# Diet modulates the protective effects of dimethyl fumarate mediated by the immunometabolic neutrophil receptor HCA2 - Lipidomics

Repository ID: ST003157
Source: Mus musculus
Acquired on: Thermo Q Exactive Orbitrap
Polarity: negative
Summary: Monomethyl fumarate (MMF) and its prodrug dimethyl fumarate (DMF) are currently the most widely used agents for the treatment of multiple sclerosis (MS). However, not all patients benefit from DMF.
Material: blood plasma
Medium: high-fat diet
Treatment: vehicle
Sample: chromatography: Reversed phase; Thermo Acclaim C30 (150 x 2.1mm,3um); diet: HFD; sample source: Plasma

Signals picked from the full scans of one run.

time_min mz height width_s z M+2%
34.50 670.7319 7.7e4 11 - -
34.50 788.5224 7.6e4 162 - -
34.50 649.3688 7.4e4 16 - -
34.50 743.4919 6.5e4 326 1 -
34.50 483.7975 5.9e4 6 - -
34.50 684.7476 5.7e4 6 - -
34.50 619.7728 5.3e4 22 - -
34.50 469.7818 5.0e4 6 - -
34.50 624.8044 4.8e4 211 - -
34.50 488.8290 4.7e4 25 - -
34.50 638.3370 4.5e4 95 1 -
34.50 725.8533 4.3e4 261 - -
34.50 570.8335 3.9e4 138 - -
34.50 572.8526 3.7e4 12 - -
34.50 688.4299 3.6e4 183 - -
34.71 521.8922 3.6e4 84 - -
35.06 1201.7848 3.5e4 115 - -
35.24 793.8391 4.3e4 56 - -
35.24 844.5852 4.3e4 166 - -
35.24 707.8241 3.4e4 32 - -
35.43 854.6147 5.3e4 39 1 -
35.48 676.3970 2.9e5 282 - -
35.48 714.4575 2.0e5 262 - -
35.48 648.3657 1.7e5 107 - -
35.48 732.4598 1.4e5 131 1 -
35.48 700.4782 9.8e4 262 1 -
35.48 705.4314 8.8e4 162 - -
35.48 428.0696 7.3e4 95 - -
35.48 659.3977 7.1e4 135 - -
35.48 690.4490 6.2e4 81 1 -
35.48 728.4732 5.2e4 30 1 -
35.48 762.4896 4.3e4 131 1 -
35.48 756.5044 4.1e4 105 - -
35.50 678.3945 1.0e5 277 - -
35.50 650.3630 6.9e4 24 1 -
35.50 700.4423 6.7e4 66 - -
35.67 978.7596 3.8e4 314 - -
35.76 760.8621 3.5e4 41 - -
36.01 1165.9602 3.6e4 102 - -
36.25 910.7721 3.8e4 338 - -
36.27 571.8501 2.0e5 8 1 -
36.27 352.8536 1.9e5 13 - -
36.27 557.8342 1.4e5 9 1 -
36.27 366.8691 1.3e5 36 - -
36.27 585.8659 1.3e5 8 - -
36.27 434.8568 9.1e4 34 - -
36.27 567.8557 8.9e4 11 - -
36.27 500.7850 8.6e4 15 - -
36.27 366.9057 8.1e4 11 1 -
36.27 514.8003 7.7e4 42 - -
36.27 643.8519 6.8e4 436 - -
36.27 553.8397 6.7e4 13 - -
36.27 674.7253 6.0e4 13 - -
36.27 638.8211 6.0e4 36 - -
36.27 483.7970 5.6e4 8 - -
36.27 569.8549 5.0e4 11 - -
36.27 688.7407 4.9e4 17 - -
36.27 555.8387 4.4e4 8 - -
36.27 502.8449 4.4e4 38 - -
36.27 380.8850 4.3e4 12 - -
36.27 707.8231 4.0e4 21 - -
36.27 656.7160 3.9e4 29 - -
36.27 434.8932 3.8e4 54 - -
36.27 479.8027 3.7e4 20 - -
36.27 581.8711 3.6e4 13 - -
36.27 553.8039 3.4e4 13 - -
36.27 516.7959 3.4e4 53 - -
36.29 438.0986 1.0e5 479 1 -
36.29 711.8397 6.5e4 581 - -
36.29 847.8143 5.6e4 60 - -
36.29 575.8640 4.4e4 210 - -
36.29 556.8167 3.9e4 39 - -
36.29 707.4285 3.6e4 24 - -
36.29 793.8394 3.6e4 14 - -
36.47 756.5408 4.5e4 315 - -
36.47 718.4806 3.9e4 86 - -
36.49 798.5514 7.7e4 326 - -
36.49 672.4460 5.4e4 53 - -
36.67 503.8820 4.8e4 16 - -
36.69 1024.8562 9.0e4 30 - -
36.69 1160.8300 7.8e4 10 - -
36.75 602.9141 7.6e5 21 1 -
36.75 806.8767 7.5e5 10 1 -
36.75 670.9017 7.4e5 10 1 -
36.75 738.8892 6.8e5 10 1 -
36.75 1064.8111 6.1e5 9 1 -
36.75 534.9259 5.6e5 10 - -
36.75 1132.7981 5.6e5 9 1 -
36.75 874.8642 5.5e5 10 1 -
36.75 452.9228 5.5e5 9 - -
36.75 1010.8396 4.4e5 10 1 -
36.75 942.8520 4.3e5 10 1 -
36.75 1200.7853 3.8e5 9 1 -
36.75 1078.8267 3.7e5 9 - -
36.75 1214.8023 3.3e5 9 1 15
36.75 1146.8144 2.6e5 10 1 -
36.75 962.8291 2.6e5 9 - -
36.75 1268.7719 2.5e5 9 1 -
36.75 1139.8049 2.5e5 9 - -
36.75 1071.8184 2.5e5 13 - -
36.75 1282.7879 2.4e5 9 1 -
36.75 1207.7933 2.4e5 10 - -
36.75 1003.8317 2.3e5 9 - -
36.75 1350.7755 2.3e5 9 - -
36.75 1336.7581 2.3e5 9 - -
36.75 1030.8169 2.2e5 10 - -
36.75 826.8547 2.2e5 9 - -
36.75 765.8745 2.2e5 9 - -
36.75 1098.8032 2.0e5 10 - -
36.75 384.9351 2.0e5 10 - -
36.75 1418.7622 2.0e5 9 - -
36.75 935.8446 1.9e5 10 - -
36.75 1037.8252 1.9e5 9 1 -
36.75 969.8368 1.9e5 10 1 -
36.75 758.8666 1.9e5 9 - -
36.75 894.8420 1.9e5 10 - -
36.75 833.8628 1.8e5 9 - -
36.75 1105.8122 1.8e5 9 - -
36.75 1404.7478 1.8e5 9 1 -
36.75 867.8560 1.7e5 9 - -
36.75 901.8502 1.7e5 10 - -
36.75 799.8690 1.6e5 9 - -
36.75 1309.7741 1.6e5 8 1 -
36.75 466.9386 1.6e5 32 - -
36.75 1112.8219 1.6e5 12 - -
36.75 820.8920 1.5e5 10 - -
36.75 976.8455 1.5e5 10 - -
36.75 888.8806 1.4e5 10 - -
36.75 908.8582 1.3e5 9 - -
36.75 690.8795 1.3e5 9 - -
36.75 697.8879 1.3e5 7 - -
36.75 1031.3180 1.2e5 10 - -
36.75 1072.3187 1.2e5 10 - -
36.75 1044.8354 1.2e5 9 - -
36.75 956.8696 1.2e5 12 - -
36.75 1472.7334 1.2e5 9 - -
36.75 684.9175 1.2e5 34 - -
36.75 616.9302 1.1e5 890 - -
36.75 1540.7241 1.0e5 9 - -
36.75 840.8700 9.9e4 9 - -
36.75 1486.7461 9.8e4 7 1 -
36.75 731.8813 9.6e4 12 - -
36.75 548.9417 9.0e4 10 - -
36.75 997.3243 9.0e4 7 2 -
36.75 1302.7655 8.5e4 14 - -
36.75 1554.7402 8.5e4 8 1 -
36.75 1174.7958 7.7e4 10 - -
36.75 1364.7874 7.7e4 13 - -
36.75 1092.8420 7.5e4 9 - -
36.75 929.3369 6.9e4 12 2 -
36.75 600.8542 6.4e4 10 - -
36.75 398.9506 5.9e4 10 - -
36.75 772.8833 5.4e4 16 - -
36.75 736.8293 5.0e4 12 - -
36.75 606.0397 4.8e4 16 - -
36.75 740.8484 4.5e4 16 - -
36.75 1281.7606 4.5e4 14 - -
36.75 604.8727 3.9e4 14 - -
36.75 668.8424 3.5e4 53 - -
36.79 329.0305 3.1e5 5 - -
36.79 351.0123 1.7e5 5 - -
36.79 419.0000 1.1e5 5 - -
36.79 383.9824 9.5e4 14 - -
36.79 458.0014 8.6e4 13 - -
36.79 532.0203 7.4e4 13 - -
36.79 902.8369 7.2e4 16 - -
36.79 782.9157 6.9e4 10 - -
36.79 1170.7797 5.8e4 8 - -
36.79 918.8927 4.9e4 12 - -
36.79 554.9751 4.3e4 8 - -
36.82 762.8508 2.0e5 7 - -
36.82 898.8272 1.7e5 7 - -
36.82 558.8879 1.4e5 7 - -
36.82 912.8432 6.9e4 7 - -
36.82 1102.7903 5.9e4 4 - -
36.82 848.8658 3.5e4 17 - -
36.86 766.8611 7.5e4 14 - -
36.86 630.8876 7.3e4 16 - -
36.86 698.8747 7.0e4 18 - -
36.86 834.8496 6.6e4 18 - -
36.86 780.8783 3.9e4 11 - -
36.86 547.9594 3.7e4 26 - -
36.86 712.8915 3.6e4 7 - -
36.89 615.9472 3.7e4 14 - -
36.89 1023.8738 3.6e4 10 - -
36.89 683.9349 3.5e4 14 - -
36.91 352.8548 1.7e5 8 - -
36.91 366.8704 1.3e5 6 - -
36.91 498.7864 8.8e4 8 - -
36.91 465.7885 6.4e4 10 - -
36.91 670.7335 5.9e4 7 - -
36.91 656.7177 5.1e4 7 - -
36.91 557.8000 4.6e4 7 - -
36.91 684.7489 3.6e4 7 - -
36.93 343.9961 3.3e5 44 - -
36.93 650.8713 5.1e4 20 - -
36.93 819.9104 4.0e4 10 - -
36.93 718.8590 3.8e4 16 - -
36.95 469.7829 2.5e5 6 - -
36.95 483.7989 2.4e5 6 - -
36.95 500.7867 1.5e5 7 - -
36.95 514.8021 1.2e5 7 - -
36.95 497.8147 9.2e4 7 - -
36.95 512.8023 8.0e4 7 - -
37.22 469.7835 2.1e5 11 - -
37.22 483.7992 2.1e5 10 - -
37.22 465.7891 4.7e4 7 - -
37.22 479.8050 4.1e4 7 - -
37.51 483.7994 4.1e4 7 - -
37.51 469.7834 4.1e4 7 - -
